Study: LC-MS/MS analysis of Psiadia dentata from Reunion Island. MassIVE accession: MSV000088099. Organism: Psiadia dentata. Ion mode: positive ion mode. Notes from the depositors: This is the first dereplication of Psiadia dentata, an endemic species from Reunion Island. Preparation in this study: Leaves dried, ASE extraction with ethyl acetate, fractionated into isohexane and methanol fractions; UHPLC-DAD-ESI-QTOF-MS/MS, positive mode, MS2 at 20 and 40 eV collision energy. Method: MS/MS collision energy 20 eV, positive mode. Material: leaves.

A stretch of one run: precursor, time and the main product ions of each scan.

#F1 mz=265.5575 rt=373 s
m_z=84.960; I=66.06 | m_z=95.084; I=58.30 | m_z=98.976; I=67.24 | m_z=99.044; I=48.73 | m_z=107.086; I=52.64 | m_z=133.103; I=57.13 | m_z=137.025; I=36.45 | m_z=138.992; I=45.80 | m_z=182.077; I=40.16 | m_z=183.084; I=51.86 | m_z=185.082; I=61.62 | m_z=186.091; I=83.45 | m_z=187.147; I=37.23 | m_z=191.083; I=49.51 | m_z=193.050; I=100.00 | m_z=204.088; I=39.97 | m_z=205.080; I=68.02 | m_z=209.039; I=38.60 | m_z=214.085; I=86.57 | m_z=238.919; I=40.75 | m_z=242.904; I=40.94 | m_z=258.921; I=36.06

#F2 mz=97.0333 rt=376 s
m_z=53.041; I=7.48 | m_z=56.965; I=100.00 | m_z=69.044; I=6.14 | m_z=70.067; I=6.02 | m_z=71.929; I=6.08 | m_z=71.952; I=16.37 | m_z=72.028; I=15.73 | m_z=72.937; I=7.37 | m_z=81.033; I=8.13 | m_z=82.014; I=9.70 | m_z=83.038; I=10.76 | m_z=86.006; I=8.01 | m_z=87.004; I=39.31 | m_z=88.024; I=13.81 | m_z=90.948; I=24.50 | m_z=92.000; I=6.14 | m_z=92.986; I=9.24 | m_z=94.066; I=6.14 | m_z=95.009; I=15.84 | m_z=95.019; I=9.53 | m_z=95.068; I=5.67

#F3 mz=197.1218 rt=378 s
m_z=56.965; I=11.65 | m_z=74.931; I=12.60 | m_z=81.070; I=16.87 | m_z=91.054; I=44.07 | m_z=93.070; I=9.43 | m_z=106.992; I=36.16 | m_z=109.065; I=12.98 | m_z=116.976; I=12.71 | m_z=125.003; I=100.00 | m_z=128.951; I=17.16 | m_z=133.100; I=12.49 | m_z=135.044; I=9.91 | m_z=137.060; I=10.68 | m_z=146.961; I=34.57 | m_z=153.956; I=22.51 | m_z=155.070; I=22.53 | m_z=158.003; I=20.15 | m_z=174.985; I=35.91 | m_z=176.013; I=29.00 | m_z=176.972; I=9.94 | m_z=176.980; I=10.50 | m_z=179.107; I=10.20

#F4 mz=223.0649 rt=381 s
m_z=84.959; I=14.80 | m_z=107.049; I=25.72 | m_z=135.044; I=16.46 | m_z=138.991; I=12.71 | m_z=143.996; I=7.00 | m_z=147.117; I=6.07 | m_z=162.008; I=6.21 | m_z=162.031; I=31.70 | m_z=163.039; I=52.86 | m_z=164.044; I=6.39 | m_z=179.033; I=17.07 | m_z=180.018; I=8.05 | m_z=190.026; I=100.00 | m_z=191.030; I=18.13 | m_z=193.013; I=7.01 | m_z=194.022; I=7.66 | m_z=195.066; I=10.29 | m_z=198.996; I=6.45 | m_z=205.013; I=5.78 | m_z=207.029; I=44.33 | m_z=208.037; I=96.37 | m_z=209.041; I=10.59

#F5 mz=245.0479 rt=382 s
m_z=56.965; I=35.18 | m_z=84.959; I=77.29 | m_z=97.991; I=36.55 | m_z=109.099; I=26.15 | m_z=119.086; I=23.84 | m_z=120.981; I=20.07 | m_z=121.101; I=18.91 | m_z=121.965; I=31.71 | m_z=138.991; I=95.36 | m_z=143.996; I=27.42 | m_z=149.010; I=25.63 | m_z=152.024; I=30.57 | m_z=153.005; I=22.06 | m_z=162.007; I=76.81 | m_z=167.023; I=20.28 | m_z=177.007; I=22.38 | m_z=180.018; I=100.00 | m_z=197.009; I=30.25 | m_z=215.022; I=28.47 | m_z=224.929; I=48.85 | m_z=225.995; I=20.07 | m_z=240.910; I=20.90

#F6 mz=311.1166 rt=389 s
m_z=194.021; I=4.09 | m_z=209.044; I=100.00 | m_z=210.048; I=10.22 | m_z=311.112; I=64.55

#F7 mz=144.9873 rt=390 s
m_z=56.965; I=7.46 | m_z=58.065; I=6.56 | m_z=62.929; I=34.81 | m_z=64.927; I=15.65 | m_z=70.065; I=4.14 | m_z=84.960; I=26.00 | m_z=86.060; I=4.49 | m_z=97.007; I=15.92 | m_z=98.950; I=8.26 | m_z=99.091; I=52.29 | m_z=100.948; I=4.20 | m_z=103.956; I=4.43 | m_z=104.009; I=4.52 | m_z=112.099; I=5.12 | m_z=120.024; I=4.31 | m_z=120.981; I=10.86 | m_z=121.966; I=100.00 | m_z=122.019; I=25.51 | m_z=123.965; I=52.88 | m_z=131.962; I=8.00 | m_z=133.960; I=6.13 | m_z=138.991; I=36.21

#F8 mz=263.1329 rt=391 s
m_z=57.070; I=8.06 | m_z=84.960; I=8.99 | m_z=95.086; I=9.53 | m_z=98.975; I=12.48 | m_z=107.086; I=8.44 | m_z=133.100; I=9.67 | m_z=137.059; I=15.76 | m_z=138.990; I=11.76 | m_z=143.996; I=16.64 | m_z=145.100; I=7.07 | m_z=153.007; I=7.07 | m_z=157.102; I=8.78 | m_z=162.007; I=29.08 | m_z=163.039; I=9.60 | m_z=180.018; I=22.11 | m_z=185.082; I=7.72 | m_z=209.045; I=6.77 | m_z=214.085; I=12.41 | m_z=219.099; I=56.10 | m_z=220.103; I=23.03 | m_z=237.110; I=9.16 | m_z=261.130; I=100.00

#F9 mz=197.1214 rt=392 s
m_z=81.070; I=5.01 | m_z=91.054; I=14.59 | m_z=93.070; I=17.18 | m_z=95.049; I=5.84 | m_z=105.070; I=16.17 | m_z=107.086; I=60.25 | m_z=108.089; I=5.58 | m_z=109.101; I=5.02 | m_z=119.085; I=6.07 | m_z=121.065; I=5.73 | m_z=125.002; I=6.37 | m_z=133.101; I=72.66 | m_z=134.105; I=9.75 | m_z=135.117; I=40.16 | m_z=136.120; I=5.57 | m_z=137.060; I=5.42 | m_z=137.097; I=4.87 | m_z=151.112; I=7.23 | m_z=161.096; I=40.99 | m_z=162.099; I=6.11 | m_z=179.107; I=100.00 | m_z=180.110; I=14.53

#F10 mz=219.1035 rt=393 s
m_z=81.070; I=20.58 | m_z=84.960; I=19.92 | m_z=95.086; I=25.24 | m_z=105.070; I=34.42 | m_z=107.085; I=21.51 | m_z=119.085; I=21.46 | m_z=121.100; I=36.09 | m_z=133.101; I=29.46 | m_z=135.116; I=24.69 | m_z=138.991; I=32.95 | m_z=152.023; I=21.13 | m_z=159.116; I=37.45 | m_z=160.019; I=23.43 | m_z=161.096; I=26.72 | m_z=161.133; I=20.36 | m_z=167.023; I=28.20 | m_z=169.026; I=26.77 | m_z=177.090; I=21.73 | m_z=180.983; I=20.52 | m_z=190.953; I=33.78 | m_z=208.963; I=20.97 | m_z=217.105; I=100.00

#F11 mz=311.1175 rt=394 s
m_z=107.086; I=11.54 | m_z=115.086; I=40.21 | m_z=133.101; I=19.18 | m_z=138.993; I=13.62 | m_z=161.096; I=17.75 | m_z=163.039; I=75.10 | m_z=164.041; I=11.88 | m_z=179.107; I=18.24 | m_z=197.117; I=15.44 | m_z=209.045; I=100.00 | m_z=247.047; I=12.07 | m_z=266.911; I=24.26 | m_z=271.086; I=13.24 | m_z=284.923; I=10.37 | m_z=285.091; I=30.15 | m_z=286.931; I=21.37 | m_z=288.929; I=13.51 | m_z=289.095; I=17.44 | m_z=304.944; I=10.89 | m_z=307.061; I=15.17 | m_z=309.129; I=16.65 | m_z=311.113; I=52.10

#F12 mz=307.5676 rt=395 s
m_z=59.049; I=8.77 | m_z=107.084; I=6.96 | m_z=113.107; I=5.39 | m_z=133.101; I=5.87 | m_z=135.045; I=5.44 | m_z=135.117; I=5.59 | m_z=145.028; I=7.07 | m_z=161.097; I=8.31 | m_z=163.039; I=100.00 | m_z=164.044; I=13.22 | m_z=189.007; I=9.23 | m_z=209.044; I=25.37 | m_z=255.018; I=6.23 | m_z=269.028; I=5.80 | m_z=273.026; I=14.82 | m_z=283.102; I=9.44 | m_z=286.935; I=11.08 | m_z=299.045; I=6.94 | m_z=301.114; I=11.21 | m_z=304.945; I=6.00 | m_z=305.136; I=7.20 | m_z=305.156; I=14.67
